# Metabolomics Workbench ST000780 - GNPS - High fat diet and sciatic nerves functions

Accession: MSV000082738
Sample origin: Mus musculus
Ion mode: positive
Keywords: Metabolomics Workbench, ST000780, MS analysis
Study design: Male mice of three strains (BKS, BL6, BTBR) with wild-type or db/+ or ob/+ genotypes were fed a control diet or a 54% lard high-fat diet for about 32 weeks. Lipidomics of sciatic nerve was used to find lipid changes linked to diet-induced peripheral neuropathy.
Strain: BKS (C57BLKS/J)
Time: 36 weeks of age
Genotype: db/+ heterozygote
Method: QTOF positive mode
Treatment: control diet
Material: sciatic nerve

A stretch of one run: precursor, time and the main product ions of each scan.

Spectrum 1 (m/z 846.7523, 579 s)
mass,I(rel)
100.113,19
184.074,81
185.077,10
661.611,100
788.614,16

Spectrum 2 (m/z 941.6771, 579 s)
mass,I(rel)
116.968,4
184.073,2
195.036,100
604.546,2
608.582,1
644.529,1
747.612,6
795.642,3
906.768,1
906.801,2
924.754,3
941.678,73

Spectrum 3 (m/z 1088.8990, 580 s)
mass,I(rel)
264.271,3
449.292,2
602.582,1
604.596,1
620.591,2
622.613,3
626.586,8
628.602,5
640.622,9
644.596,6
646.614,4
835.599,1
894.688,31
1053.886,7
1070.890,100
1071.900,6
1088.893,95

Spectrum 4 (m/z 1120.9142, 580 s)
mass,I(rel)
264.269,3
394.403,1
395.409,1
576.570,1
577.580,1
612.606,4
630.618,10
648.633,1
926.762,7
1002.886,1
1003.875,12
1021.888,4
1044.877,1
1060.838,3
1085.905,1
1102.899,67
1103.916,4
1120.906,100

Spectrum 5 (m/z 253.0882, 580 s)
mass,I(rel)
59.063,45
88.937,3
114.952,2
116.968,77
134.979,6
152.988,2
193.002,2
195.037,100
253.091,8

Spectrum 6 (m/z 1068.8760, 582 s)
mass,I(rel)
184.073,2
195.036,1
620.602,1
622.604,1
872.703,1
873.711,7
874.715,35
1033.879,14
1046.891,1
1050.903,3
1051.886,7
1068.874,100

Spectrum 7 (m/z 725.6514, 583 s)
mass,I(rel)
339.291,24
340.294,21
425.400,23
426.404,33
689.642,2
690.648,100
708.658,6

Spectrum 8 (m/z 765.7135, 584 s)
mass,I(rel)
465.396,29
466.398,35
467.407,10
468.416,18
491.409,39
492.414,72
493.422,16
494.429,34
519.443,10
520.443,20
521.453,7
522.460,18
524.477,12
547.472,5
548.474,16
549.485,20
550.487,56
576.505,29
577.518,29
578.519,100
604.535,8
660.593,5

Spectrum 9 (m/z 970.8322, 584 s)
mass,I(rel)
184.072,3
195.034,8
285.240,6
313.273,8
504.344,6
509.491,12
527.499,9
535.508,5
537.526,9
555.523,5
601.505,3
671.525,3
689.653,5
845.545,15
871.715,5
875.589,7
905.634,6
910.625,4
910.697,3
921.756,39
953.784,3
970.821,100

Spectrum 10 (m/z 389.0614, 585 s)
mass,I(rel)
116.969,31
134.980,4
152.989,2
195.037,100
310.998,1
329.010,1
371.057,17
389.065,5

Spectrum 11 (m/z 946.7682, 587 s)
mass,I(rel)
465.391,2
491.373,10
493.388,10
501.394,4
503.404,4
505.424,2
599.500,3
600.505,2
601.516,24
603.534,5
629.546,3
631.565,4
647.549,3
761.654,5
783.642,5
789.644,3
790.655,7
800.672,2
801.682,9
888.730,8
911.803,9
946.770,100

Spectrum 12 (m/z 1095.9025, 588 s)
mass,I(rel)
184.074,6
195.037,3
394.405,2
900.739,13
901.743,100
1060.901,4
1077.927,2
1078.913,6
1095.896,36

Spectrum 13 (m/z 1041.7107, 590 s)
mass,I(rel)
267.267,8
313.273,3
401.287,4
411.310,5
412.315,3
427.305,12
428.308,8
429.321,19
430.326,14
577.512,4
578.523,5
613.591,5
622.609,16
623.616,22
640.621,29
641.624,47
846.678,4
847.677,100
1006.884,7
1023.883,35
1024.891,6
1041.704,24

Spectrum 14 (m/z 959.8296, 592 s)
mass,I(rel)
59.062,1
184.073,7
547.472,2
872.708,6
899.658,11
900.669,2
900.735,5
901.740,100
959.821,66

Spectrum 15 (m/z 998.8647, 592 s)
mass,I(rel)
195.036,19
196.038,6
197.041,3
265.253,4
313.274,10
349.276,3
373.273,3
391.285,6
401.291,5
409.292,6
427.303,61
429.323,5
535.504,4
537.518,13
553.516,3
555.528,8
563.537,6
581.542,2
804.621,2
938.693,2
963.821,2
998.855,100

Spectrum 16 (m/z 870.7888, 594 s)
mass,I(rel)
184.074,25
261.222,5
548.475,6
549.478,5
570.456,5
571.471,40
572.474,33
573.484,99
574.488,38
575.495,45
576.505,4
596.476,4
597.482,15
598.489,30
599.497,65
600.505,9
601.516,53
602.520,6
603.527,8
835.715,9
853.720,100
867.939,6

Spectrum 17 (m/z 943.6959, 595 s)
mass,I(rel)
116.967,4
134.977,3
142.124,5
143.117,7
184.079,5
195.036,100
547.452,5
576.517,7
603.436,4
616.493,4
622.493,3
632.576,4
749.634,3
797.643,3
844.665,9
861.682,4
878.728,4
883.690,7
908.824,4
926.595,8
926.662,4
926.769,6

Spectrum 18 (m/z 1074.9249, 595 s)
mass,I(rel)
264.268,7
427.304,2
612.604,10
614.619,2
628.597,1
630.614,20
648.625,4
1056.906,100
1074.918,30

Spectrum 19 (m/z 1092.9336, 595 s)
mass,I(rel)
264.269,4
265.265,1
427.304,6
612.601,4
613.610,3
628.596,3
630.615,9
631.618,7
632.625,1
646.609,4
648.624,18
649.632,2
664.626,1
666.637,32
668.657,1
692.661,1
898.729,7
1056.905,9
1057.914,100
1074.913,49
1075.922,70
1092.925,66

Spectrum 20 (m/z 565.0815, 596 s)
mass,I(rel)
116.969,3
195.036,26
268.951,3
295.001,2
310.998,5
329.008,12
353.046,4
371.054,100
565.079,7

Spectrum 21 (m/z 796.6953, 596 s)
mass,I(rel)
495.429,29
496.434,35
497.448,33
498.449,26
499.451,18
520.451,13
521.449,44
522.455,86
523.457,100
524.464,100
525.463,47
548.461,10
549.475,42
550.485,79
551.482,81
552.492,45
553.500,25
577.514,23
578.506,28
578.522,31
579.500,12
579.530,12

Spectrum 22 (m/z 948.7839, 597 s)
mass,I(rel)
339.288,2
449.362,1
465.393,2
491.370,5
493.386,15
503.407,7
504.414,1
505.424,4
507.365,3
509.380,3
533.416,2
601.513,10
603.532,15
617.510,2
631.563,2
761.650,2
763.662,3
785.660,3
790.650,1
792.666,3
803.694,8
948.780,100

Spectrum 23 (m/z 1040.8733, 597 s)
mass,I(rel)
184.072,1
267.271,1
313.273,9
339.290,7
341.304,6
409.297,1
411.309,2
427.307,3
429.320,5
577.515,15
579.533,9
605.554,2
622.604,4
640.623,9
668.647,1
784.653,2
845.683,2
846.687,13
878.854,3
1022.887,2
1030.888,2
1040.864,100

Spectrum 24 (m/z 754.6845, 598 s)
mass,I(rel)
264.272,3
339.291,6
340.290,7
341.292,3
453.423,3
453.443,3
454.426,7
455.439,11
467.402,4
481.422,33
495.441,27
509.456,34
523.465,4
523.495,3
537.486,15
537.524,3
551.504,8
565.525,4
613.537,6
719.675,43
737.689,3
754.695,100

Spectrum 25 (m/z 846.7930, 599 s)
mass,I(rel)
263.237,5
545.456,7
546.459,20
547.468,47
548.473,73
549.476,71
550.490,9
551.494,9
572.474,8
573.485,51
574.488,99
575.491,100
576.505,8
577.508,9
599.502,5
600.506,20
601.510,30
602.522,14
603.525,20
811.706,9
829.716,52
844.029,6

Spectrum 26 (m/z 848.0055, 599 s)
mass,I(rel)
546.460,7
547.467,21
548.473,44
549.479,65
550.482,49
551.494,6
552.497,4
572.474,3
573.484,16
574.490,57
575.494,100
576.497,85
577.508,5
578.510,4
600.506,6
601.509,15
602.514,18
603.526,10
604.527,10
812.708,5
830.721,37
845.030,4

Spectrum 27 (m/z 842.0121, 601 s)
mass,I(rel)
86.097,2
184.073,100
544.540,7
549.535,9
573.485,12
573.497,11
574.536,7
575.503,22
601.505,11
601.532,10
601.558,33
629.969,8
824.784,9
827.723,12
842.017,19

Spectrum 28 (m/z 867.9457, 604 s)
mass,I(rel)
88.077,10
184.073,30
441.429,12
520.498,17
525.473,13
552.513,13
563.794,18
578.486,18
580.528,22
593.512,34
594.516,9
597.490,23
599.508,14
601.528,41
684.599,49
808.570,40
832.771,32
850.747,100
850.796,22
850.839,16
853.720,60
853.770,22

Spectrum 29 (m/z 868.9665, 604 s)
mass,I(rel)
184.073,16
233.194,5
263.238,5
293.223,5
523.471,82
547.452,5
547.477,11
549.489,14
569.456,39
571.471,52
573.488,43
575.498,5
595.470,45
595.516,8
597.485,34
599.504,18
601.515,100
603.524,13
603.550,9
612.891,7
623.503,29
851.713,73

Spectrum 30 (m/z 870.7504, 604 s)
mass,I(rel)
237.222,5
243.211,4
245.227,4
261.222,17
263.237,12
311.258,7
317.248,6
319.263,3
337.274,10
339.289,5
571.468,61
573.483,97
575.055,5
575.497,68
597.483,54
599.498,100
601.513,36
603.529,4
835.715,24
853.721,95
867.962,9
870.746,61

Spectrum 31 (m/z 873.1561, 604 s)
mass,I(rel)
184.074,18
261.222,3
262.226,3
263.236,4
571.471,7
572.475,19
573.484,49
574.492,74
575.496,100
576.506,32
577.510,33
597.483,5
598.491,15
599.499,36
600.507,50
601.511,70
602.520,9
603.526,10
837.723,9
855.735,63
856.741,4
869.954,3

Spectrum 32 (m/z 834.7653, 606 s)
mass,I(rel)
533.454,9
534.458,18
535.464,36
536.473,53
537.477,53
547.468,16
548.473,37
549.477,40
559.471,8
560.472,20
561.481,57
562.489,84
563.493,100
573.483,14
574.489,39
575.491,66
576.504,26
577.511,30
579.519,9
588.506,15
589.505,19
817.716,26

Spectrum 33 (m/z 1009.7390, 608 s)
mass,I(rel)
116.972,3
134.976,1
184.073,7
185.070,1
195.036,72
548.460,2
549.498,1
550.500,2
550.523,2
813.692,1
814.703,2
815.696,41
820.730,5
821.731,10
821.760,1
823.755,2
825.689,2
827.722,1
851.707,34
975.655,1
975.690,2
1009.725,100

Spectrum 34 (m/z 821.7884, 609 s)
mass,I(rel)
237.222,6
238.225,3
239.238,3
263.238,3
265.253,2
313.275,3
521.455,48
522.458,62
523.470,27
524.474,41
547.470,66
548.473,88
549.484,81
550.487,100
575.502,51
576.504,75
577.518,11
578.521,25
603.534,4
604.537,13
804.713,17
819.109,6

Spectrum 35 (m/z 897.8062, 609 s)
mass,I(rel)
261.223,3
263.237,3
337.274,3
339.288,3
340.293,2
573.487,3
574.488,5
575.502,10
576.506,18
597.487,26
598.490,48
599.503,53
600.505,100
601.517,26
602.521,49
604.535,3
624.503,2
625.520,3
626.522,7
862.735,8
880.745,71
894.892,4

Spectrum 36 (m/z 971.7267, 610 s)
mass,I(rel)
116.968,6
195.036,100
337.280,3
573.502,3
575.501,5
576.492,2
597.488,3
598.488,7
599.516,7
600.507,13
601.521,10
602.520,7
626.517,4
762.531,5
792.541,3
864.580,3
872.698,13
880.716,2
911.688,4
911.724,7
954.665,3
971.720,62

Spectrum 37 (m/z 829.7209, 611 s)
mass,I(rel)
184.073,1
265.251,1
285.244,1
311.264,1
499.454,1
517.469,1
527.474,1
545.493,1
547.468,4
549.487,3
573.487,10
575.499,10
577.507,1
589.508,1
601.515,5
649.618,1
811.663,1
811.709,5
829.727,100

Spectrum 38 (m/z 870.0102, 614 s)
mass,I(rel)
184.072,31
237.220,9
239.239,6
311.267,7
547.466,46
548.477,30
549.492,67
550.484,36
550.505,7
551.497,12
573.486,72
573.520,7
574.489,43
574.510,25
575.507,100
576.508,75
577.523,12
601.500,8
601.524,14
602.506,6
602.532,17
603.570,7

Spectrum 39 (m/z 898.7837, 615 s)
mass,I(rel)
245.227,4
261.222,4
263.238,10
265.253,4
319.263,3
337.274,6
339.290,7
525.466,2
543.475,2
573.484,2
597.582,2
599.499,83
601.514,100
602.550,3
603.124,5
603.528,21
617.511,2
627.533,3
863.746,11
881.753,77
895.898,6
898.778,62

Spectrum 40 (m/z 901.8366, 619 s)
mass,I(rel)
59.063,3
184.074,11
185.077,1
263.236,2
264.241,2
265.250,2
266.257,1
339.288,2
340.293,2
577.509,2
599.501,8
600.506,35
601.511,78
602.517,100
603.525,84
604.529,76
605.540,13
606.541,11
866.754,7
883.764,3
884.768,70
898.901,5

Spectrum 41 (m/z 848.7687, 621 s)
mass,I(rel)
237.221,5
239.237,5
265.253,8
313.273,4
339.289,3
547.469,4
547.730,3
549.481,93
550.469,3
551.021,7
551.501,26
573.662,3
575.496,100
576.508,3
577.071,7
577.511,91
578.529,3
579.093,4
603.529,50
831.737,21
846.047,7
848.758,44

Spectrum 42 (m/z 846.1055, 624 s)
mass,I(rel)
125.003,7
184.074,100
185.076,18
185.092,2
186.077,2
547.464,14
548.473,3
549.492,12
573.486,26
573.518,4
574.479,3
574.495,6
575.502,52
661.605,18
661.627,3
788.612,2

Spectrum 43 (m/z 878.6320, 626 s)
mass,I(rel)
265.251,2
575.499,6
576.504,32
577.509,76
578.514,100
579.519,82
580.527,43
581.531,26
602.521,14
603.525,38
604.529,63
605.533,56
606.543,30
607.545,17
861.772,19
875.975,2

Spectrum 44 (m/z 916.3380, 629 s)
mass,I(rel)
59.063,6
609.868,1
610.872,4
611.877,48
612.884,43
613.890,16
614.898,1
916.339,100

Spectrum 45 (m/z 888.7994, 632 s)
mass,I(rel)
251.237,2
263.237,3
265.253,6
325.273,2
339.289,5
561.485,3
573.485,5
575.499,44
577.514,3
587.500,4
587.633,3
589.514,100
591.107,4
591.529,48
601.515,49
603.529,74
615.533,24
617.547,40
853.762,4
871.771,28
885.952,5
888.792,60

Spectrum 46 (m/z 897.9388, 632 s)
mass,I(rel)
184.072,7
251.233,13
263.237,6
265.253,16
279.266,6
337.278,10
339.289,7
573.489,7
575.503,54
580.536,7
589.515,100
591.528,65
598.493,14
599.496,14
600.506,14
601.515,81
603.530,93
615.534,46
617.549,59
625.522,6
871.764,23
880.743,10

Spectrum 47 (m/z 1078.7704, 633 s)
mass,I(rel)
116.969,5
195.036,100
196.040,10
850.797,1
883.754,1
884.758,3
1060.928,1

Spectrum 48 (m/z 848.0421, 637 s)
mass,I(rel)
184.073,33
547.466,13
548.474,63
548.507,9
549.475,23
549.493,15
550.498,41
551.491,8
573.460,5
573.485,31
574.486,44
575.505,56
576.502,100
576.554,7
577.522,16
601.513,7
602.504,32
603.521,5
662.607,6
662.630,15
789.631,6
830.715,15

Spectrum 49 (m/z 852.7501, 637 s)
mass,I(rel)
239.238,1
240.240,1
550.488,3
551.501,17
552.506,43
553.510,43
577.518,27
578.521,90
579.524,100
580.536,2
581.540,2
607.556,1
835.765,2
850.054,2

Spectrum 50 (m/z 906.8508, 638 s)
mass,I(rel)
265.253,2
266.256,2
575.498,1
603.528,10
604.536,32
605.539,78
606.542,100
607.545,68
608.557,2
609.558,1
889.800,8

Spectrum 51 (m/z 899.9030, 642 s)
mass,I(rel)
184.073,24
185.077,3
599.501,32
600.505,68
600.604,3
601.516,50
602.520,100
603.535,9
604.536,9
882.762,44

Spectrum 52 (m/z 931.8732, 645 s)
mass,I(rel)
59.063,26
600.505,3
601.513,24
602.519,43
603.524,69
604.530,52
605.539,17
606.545,13
629.544,17
630.550,47
631.557,97
632.560,100
633.570,63
634.574,53
873.708,10
896.802,6
914.812,44
928.839,4

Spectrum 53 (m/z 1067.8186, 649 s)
mass,I(rel)
116.968,4
184.072,7
195.036,75
872.677,2
872.713,6
873.712,91
909.779,14
1049.962,3
1067.808,100

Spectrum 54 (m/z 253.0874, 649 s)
mass,I(rel)
59.063,43
88.937,2
114.952,2
116.969,75
134.978,5
152.989,2
193.004,1
195.037,100
253.090,8

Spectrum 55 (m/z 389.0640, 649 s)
mass,I(rel)
116.969,30
134.979,4
152.989,2
195.037,100
329.007,1
371.056,18
389.065,6

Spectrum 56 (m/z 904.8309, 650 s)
mass,I(rel)
247.242,2
265.253,8
339.290,4
341.305,3
575.501,10
577.514,58
601.602,2
603.529,83
604.553,4
605.544,100
606.586,6
606.611,3
606.953,6
607.160,9
607.353,6
607.543,10
631.560,57
633.580,11
869.784,2
887.801,22
901.927,7
904.823,51

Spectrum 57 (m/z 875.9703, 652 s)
mass,I(rel)
184.074,5
263.240,1
265.252,2
339.291,2
551.505,2
574.493,2
575.500,53
576.506,100
577.519,23
578.520,40
579.532,3
589.558,1
590.564,1
601.515,20
602.519,45
603.532,19
604.536,39
690.649,14
840.760,1
858.762,12
872.986,2

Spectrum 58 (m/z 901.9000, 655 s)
mass,I(rel)
184.073,13
185.077,1
263.238,1
265.253,1
339.288,2
579.529,3
601.518,51
602.521,100
603.534,25
604.536,51
866.765,2
884.774,18
898.895,1

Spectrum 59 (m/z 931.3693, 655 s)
mass,I(rel)
265.253,3
293.285,1
339.290,2
575.503,3
576.505,1
601.518,19
602.523,8
603.532,66
604.538,27
605.549,2
629.549,7
630.553,3
631.562,100
632.568,41
633.581,22
634.585,10
657.580,3
658.583,1
659.596,3
660.599,1
913.820,7
914.824,6

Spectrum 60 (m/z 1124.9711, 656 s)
mass,I(rel)
195.037,3
237.083,13
238.086,2
502.291,3
547.471,2
571.469,7
573.486,6
575.502,7
577.515,2
597.484,2
599.501,4
601.513,8
603.533,4
738.541,2
825.690,14
827.710,8
835.719,2
851.710,18
853.723,24
930.780,2
1107.943,3
1124.976,100

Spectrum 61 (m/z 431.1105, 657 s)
mass,I(rel)
116.968,18
134.978,4
152.989,2
195.036,76
237.083,100
431.114,9

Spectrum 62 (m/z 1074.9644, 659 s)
mass,I(rel)
519.440,3
521.456,6
523.473,3
545.457,4
547.471,16
549.486,18
551.502,5
573.484,4
575.503,10
577.518,8
603.531,3
775.682,7
777.694,1
801.696,19
803.713,5
829.726,4
880.746,4
1014.790,2
1027.842,1
1056.916,2
1057.933,4
1074.958,100

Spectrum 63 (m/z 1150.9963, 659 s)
mass,I(rel)
195.036,2
237.083,7
547.467,2
569.462,2
571.471,4
573.487,5
575.500,5
577.519,3
597.486,5
599.504,6
601.517,7
603.540,2
652.657,2
829.719,2
851.707,24
853.727,16
855.748,3
877.727,11
879.742,16
956.801,9
1133.962,3
1150.989,100
